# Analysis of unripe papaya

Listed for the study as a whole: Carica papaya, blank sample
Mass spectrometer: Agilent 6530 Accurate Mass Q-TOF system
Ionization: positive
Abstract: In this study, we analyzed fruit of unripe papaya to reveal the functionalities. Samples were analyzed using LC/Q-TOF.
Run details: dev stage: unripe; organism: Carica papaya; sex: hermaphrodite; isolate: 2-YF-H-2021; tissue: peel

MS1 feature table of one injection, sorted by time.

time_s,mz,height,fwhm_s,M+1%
6,112.956,1.5e3,2,-
6,139.968,1.4e3,3,-
6,100.932,1.5e3,2,-
7,112.959,1.4e3,4,-
7,130.967,1.9e3,12,-
8,157.966,1.8e3,7,-
9,112.957,1.4e3,1,-
10,121.139,1.5e3,10,-
10,98.013,1.3e3,9,-
11,154.967,1.7e3,10,-
11,99.966,1.4e3,24,-
11,116.976,2.1e3,36,-
13,130.008,1.2e3,2,-
14,130.006,1.3e3,27,-
14,139.965,1.3e3,1,-
15,108.962,1.2e3,8,-
15,117.936,1.3e3,19,-
15,142.959,1.7e3,2,-
15,159.969,1.2e3,5,-
16,157.966,1.4e3,5,-
17,172.971,1.2e3,4,-
18,122.053,2.7e3,21,-
18,143.960,1.4e3,15,-
18,154.971,1.5e3,2,-
19,98.965,1.6e3,14,-
22,98.967,1.2e3,2,-
23,126.966,1.7e3,29,-
23,98.011,1.4e3,4,-
24,112.961,1.4e3,3,-
24,100.933,1.2e3,2,-
26,131.930,1.9e3,60,-
26,154.968,2.0e3,13,-
26,98.963,1.4e3,2,-
27,172.970,1.2e3,2,-
27,143.961,1.3e3,6,-
28,182.979,2.7e3,2,-
28,100.932,1.2e3,6,-
28,186.961,1.2e3,4,-
28,98.012,1.6e3,4,-
29,175.017,1.4e3,15,-
29,139.967,1.9e3,7,-
29,98.965,1.6e3,8,-
29,114.983,1.5e3,4,-
31,157.966,1.9e3,25,-
31,200.000,1.8e3,22,-
33,117.937,1.3e3,4,-
33,97.933,1.2e3,5,-
34,98.966,1.5e3,7,-
35,139.970,1.3e3,2,-
36,154.969,2.0e3,8,-
37,172.964,1.2e3,4,-
37,100.937,1.5e3,2,-
38,99.926,3.0e3,46,-
38,121.139,1.5e3,12,-
39,139.966,1.6e3,4,-
39,186.957,1.2e3,3,-
39,114.981,1.5e3,13,-
40,199.998,1.8e3,5,-
40,143.960,1.4e3,12,-
40,142.962,2.2e3,51,-
41,125.965,1.6e3,22,-
41,159.968,1.2e3,4,-
41,200.002,1.6e3,2,-
41,172.965,1.2e3,3,-
42,98.012,1.5e3,22,-
42,154.967,1.9e3,10,-
43,100.932,1.6e3,7,-
44,130.006,1.5e3,6,-
45,98.964,1.4e3,5,-
45,137.964,1.7e3,26,-
46,109.945,2.4e3,36,-
46,139.965,1.7e3,2,-
46,156.969,1.3e3,6,-
48,126.965,1.4e3,9,-
48,103.956,1.2e3,8,-
48,112.958,2.1e3,31,-
49,125.965,1.5e3,7,-
50,98.968,1.4e3,1,-
50,116.976,1.6e3,16,-
50,175.016,1.2e3,20,-
51,126.968,1.3e3,3,-
51,159.969,1.4e3,16,-
51,139.969,1.6e3,7,-
52,199.999,2.3e3,16,-
52,114.979,1.6e3,4,-
52,186.957,1.6e3,5,-
52,98.966,1.6e3,2,-
52,121.138,1.4e3,4,-
52,154.967,2.1e3,15,-
53,99.967,1.5e3,29,-
53,114.982,2.1e3,17,-
54,98.012,1.6e3,9,-
54,103.956,1.2e3,13,-
55,126.965,1.7e3,21,-
55,97.932,1.3e3,3,-
55,139.966,1.7e3,2,-
55,98.967,1.5e3,9,-
55,142.964,1.5e3,2,-
56,122.053,2.4e3,8,-
56,143.959,1.6e3,14,-
56,186.962,1.3e3,3,-
57,156.971,1.3e3,9,-
57,139.970,1.3e3,4,-
58,100.935,1.6e3,1,-
59,112.956,1.7e3,3,-
60,186.959,2.3e3,10,-
60,122.053,2.5e3,13,-
62,116.977,1.3e3,8,-
62,129.970,1.2e3,6,-
62,142.963,1.7e3,10,-
62,97.932,1.2e3,2,-
63,156.967,1.2e3,2,-
63,98.013,1.4e3,2,-
63,139.966,1.4e3,6,-
63,130.005,1.1e3,4,-
65,172.971,1.2e3,10,-
67,159.968,1.5e3,10,-
68,182.982,2.9e3,9,-
68,99.927,1.9e3,13,-
69,131.933,1.5e3,2,-
69,139.969,1.3e3,4,-
70,124.963,1.3e3,10,-
70,156.970,1.4e3,11,-
71,694.140,1.3e3,20,-
72,186.959,1.7e3,3,-
73,122.053,2.8e3,21,-
73,98.011,1.4e3,5,-
74,143.960,1.4e3,19,-
75,142.961,1.7e3,2,-
76,121.139,1.5e3,13,-
76,694.139,1.2e3,10,-
77,186.958,1.7e3,10,-
77,124.960,1.4e3,4,-
77,131.930,1.7e3,25,-
78,172.972,1.5e3,4,-
80,59.050,1.2e3,7,-
80,126.965,1.2e3,8,-
80,142.963,2.0e3,10,-
81,186.961,1.5e3,4,-
81,99.926,1.5e3,10,-
81,98.972,1.2e3,4,-
82,159.968,1.4e3,10,-
85,99.968,1.1e3,11,-
86,98.967,1.2e3,3,-
86,172.968,1.5e3,3,-
87,159.966,1.5e3,4,-
87,100.937,1.4e3,4,-
88,154.967,1.5e3,13,-
89,186.957,1.9e3,3,-
89,126.966,1.5e3,4,-
89,159.970,1.4e3,3,-
89,117.935,2.1e3,69,-
89,98.012,1.6e3,4,-
90,131.930,1.5e3,7,-
90,121.139,1.5e3,5,-
91,156.970,1.3e3,6,-
91,172.973,1.6e3,13,-
91,125.965,1.6e3,5,-
91,129.969,1.3e3,9,-
91,186.961,1.5e3,3,-
92,137.964,1.3e3,19,-
92,143.039,1.2e3,2,-
93,102.013,2.2e3,9,-
93,130.007,2.0e3,12,-
93,959.965,1.5e3,21,-
93,119.028,1.4e3,9,-
94,99.927,2.2e3,17,-
94,175.018,2.9e3,8,-
95,112.958,2.2e3,32,-
95,98.964,1.9e3,2,-
95,959.963,1.4e3,8,-
95,139.967,2.0e3,5,-
95,186.959,1.6e3,3,-
96,147.022,1.2e3,3,-
96,223.987,1.4e3,7,-
96,100.957,1.3e3,1,-
96,170.063,2.1e3,2,-
96,186.964,1.7e3,2,-
96,89.940,1.5e3,26,-
97,182.902,2.4e3,6,-
97,66.020,2.2e3,5,-
97,149.955,1.7e3,3,-
97,179.065,1.2e3,7,-
97,200.000,2.7e3,14,-
97,230.890,1.4e3,5,-
97,156.975,1.3e3,4,-
97,128.025,2.7e3,6,-
97,255.939,1.6e3,5,-
98,129.026,2.4e3,3,-
98,139.968,1.9e3,1,-
98,214.914,1.5e3,4,-
98,172.968,1.2e3,3,-
98,185.065,2.7e3,5,-
98,78.023,2.5e3,4,-
98,151.950,1.4e3,4,-
98,198.942,1.3e3,4,-
98,153.033,1.2e3,6,-
98,143.960,2.1e3,9,-
98,112.959,2.1e3,9,-
98,186.963,1.8e3,1,-
